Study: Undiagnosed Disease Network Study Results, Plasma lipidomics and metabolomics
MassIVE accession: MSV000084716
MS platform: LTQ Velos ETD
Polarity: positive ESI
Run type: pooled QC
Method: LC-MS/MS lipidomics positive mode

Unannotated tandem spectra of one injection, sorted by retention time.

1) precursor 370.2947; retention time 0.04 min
strong (>30%): 122.996 154.038
medium (5-30%): 199.024 98.005 80.985 339.223 217.197
weak (<5%): 95.090 327.004 220.269 287.144 257.291 244.184

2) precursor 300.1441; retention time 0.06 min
strong (>30%): 283.320 229.140 282.078 256.080 240.951 164.958 214.935 101.943 192.053 268.280 272.122
medium (5-30%): 261.115 171.078 197.138 186.069 106.064 169.968 240.192

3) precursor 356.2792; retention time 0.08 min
strong (>30%): 123.071 139.991 154.033
medium (5-30%): 339.284 95.120 325.182 298.838
weak (<5%): 300.155 217.178 141.175 190.988 185.150 200.190 81.052 114.108 124.022 188.019 314.028

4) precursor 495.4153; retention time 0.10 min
strong (>30%): 356.246 140.057 342.289
medium (5-30%): 464.400 154.072 343.363 465.368 436.910 123.050 412.869 409.873 478.073
weak (<5%): 410.870 439.317 452.084 352.863 486.767 479.319 357.321 451.162 435.018 395.476 293.083 446.866 468.045

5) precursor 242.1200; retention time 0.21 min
strong (>30%): 81.095 135.084 93.112 137.160
medium (5-30%): 160.195

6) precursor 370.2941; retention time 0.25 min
strong (>30%): 122.973 154.108
medium (5-30%): 199.037 217.116 81.074 98.044 339.194
weak (<5%): 121.070 95.037 161.029 306.926 79.091

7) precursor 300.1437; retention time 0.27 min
strong (>30%): 283.258 214.963 212.188 225.027 239.960 282.184 201.178
medium (5-30%): 257.015 106.046 190.087 82.929 242.187 183.163 185.113 241.059

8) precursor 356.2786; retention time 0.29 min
strong (>30%): 123.083 140.064
medium (5-30%): 217.117 185.054 98.114 339.026 154.001 81.048 274.929 338.106 299.195 296.946 198.821 325.246 203.024
weak (<5%): 300.302 84.052 123.939 221.002 282.219 302.904 121.082 233.857 311.230 340.939

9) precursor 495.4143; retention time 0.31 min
strong (>30%): 356.252 140.068 342.260
medium (5-30%): 464.466 123.149 410.820 476.977 409.908 154.129 357.155 436.918 439.192 450.376 434.991
weak (<5%): 487.328 465.360 343.353 413.035 419.232 438.405 390.953 300.952 414.008 376.924 137.162 420.692 451.896 379.214 214.067 398.799 407.404 454.328

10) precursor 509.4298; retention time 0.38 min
strong (>30%): 356.270
medium (5-30%): 154.034 478.360 357.256 479.460 426.881
weak (<5%): 491.188 450.843 123.097 424.956 155.073 449.295

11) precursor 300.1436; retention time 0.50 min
strong (>30%): 241.994 283.195 282.051 87.089
medium (5-30%): 151.111 225.260 237.840 175.829 263.892 214.941 81.077 55.051 181.874 105.986

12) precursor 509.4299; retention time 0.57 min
strong (>30%): 509.429 356.304
medium (5-30%): 478.393 154.042
weak (<5%): 357.200 123.083 479.422
